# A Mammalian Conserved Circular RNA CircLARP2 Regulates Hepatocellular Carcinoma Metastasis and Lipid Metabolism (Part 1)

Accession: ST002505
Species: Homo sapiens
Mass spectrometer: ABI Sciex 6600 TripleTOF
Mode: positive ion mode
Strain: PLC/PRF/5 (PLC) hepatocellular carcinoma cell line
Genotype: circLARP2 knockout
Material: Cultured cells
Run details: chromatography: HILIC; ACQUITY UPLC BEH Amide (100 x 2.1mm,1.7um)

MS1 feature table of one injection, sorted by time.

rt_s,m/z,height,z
883,920.706,6.8e6,1
885,846.693,2.1e7,1
885,624.628,5.4e6,1
887,868.675,2.9e6,1
888,605.547,2.8e7,1
888,673.573,1.3e7,-
888,1230.115,6.6e6,1
888,313.273,6.0e6,1
888,1188.106,2.7e6,1
889,607.565,1.9e7,1
889,341.304,7.3e6,1
889,663.531,5.6e6,1
889,565.554,5.3e6,1
889,1272.126,4.2e6,1
889,633.581,3.1e6,1
889,583.565,1.8e6,1
890,894.690,1.2e7,1
890,642.602,3.4e6,1
890,395.351,2.9e6,1
890,668.618,1.9e6,1
890,962.679,1.8e6,1
891,699.589,1.7e7,1
891,865.712,1.4e7,1
891,659.595,4.6e6,1
891,694.633,4.1e6,1
891,339.289,3.8e6,1
891,922.720,2.4e6,1
893,631.563,7.5e6,1
893,752.690,5.7e6,1
893,726.675,3.6e6,1
893,715.564,2.1e6,1
893,722.664,1.8e6,1
893,482.953,5.3e6,2
893,939.788,4.0e6,1
893,964.899,2.1e6,1
893,689.547,1.9e6,1
896,725.604,4.5e6,1
896,965.804,2.0e6,1
897,657.578,5.6e6,1
898,656.631,4.0e6,1
898,385.346,1.8e6,1
898,268.299,1.7e6,1
900,638.644,9.6e6,1
900,620.633,3.3e6,1
900,660.626,3.2e6,1
902,630.616,2.8e6,1
903,698.641,2.6e7,1
903,608.633,1.7e7,1
903,980.277,5.0e6,1
903,714.615,2.4e6,1
904,676.659,1.5e7,1
904,640.637,3.3e6,1
905,862.709,2.3e7,1
905,830.661,1.0e7,1
905,1348.277,4.4e6,1
905,689.643,3.6e6,1
905,852.643,2.6e6,1
905,292.299,2.6e6,-
906,1512.345,1.8e6,1
907,822.716,2.6e7,1
907,840.727,2.0e7,1
907,660.662,1.2e7,1
907,740.612,2.8e6,1
907,734.596,2.8e6,1
907,603.534,2.3e6,1
907,690.605,2.0e6,-
907,802.583,1.8e6,1
908,602.622,1.3e7,1
908,751.763,1.2e7,1
908,695.704,1.1e7,1
908,737.748,7.8e6,1
908,723.732,7.7e6,1
908,252.268,4.3e6,1
908,1345.337,4.2e6,1
908,642.653,1.8e6,1
909,282.279,1.5e7,1
909,368.388,4.4e6,1
911,688.599,1.3e7,1
911,694.681,6.2e6,-
911,675.635,3.6e6,-
911,845.746,2.6e6,1
911,310.310,2.2e6,-
911,718.614,1.8e6,1
912,856.714,6.0e6,1
912,882.729,4.6e6,1
916,698.641,3.1e6,1
917,886.724,3.7e6,1
917,713.606,1.8e6,1
918,288.921,2.0e6,-
919,536.437,3.5e6,1
923,840.685,4.3e6,1
923,795.628,2.5e6,1
923,817.609,2.3e6,1
924,678.675,2.1e6,1
925,687.644,6.7e6,1
925,832.714,3.0e6,1
927,1367.897,2.1e6,1
928,674.641,1.5e7,1
928,634.648,8.1e6,1
928,1345.916,3.5e6,1
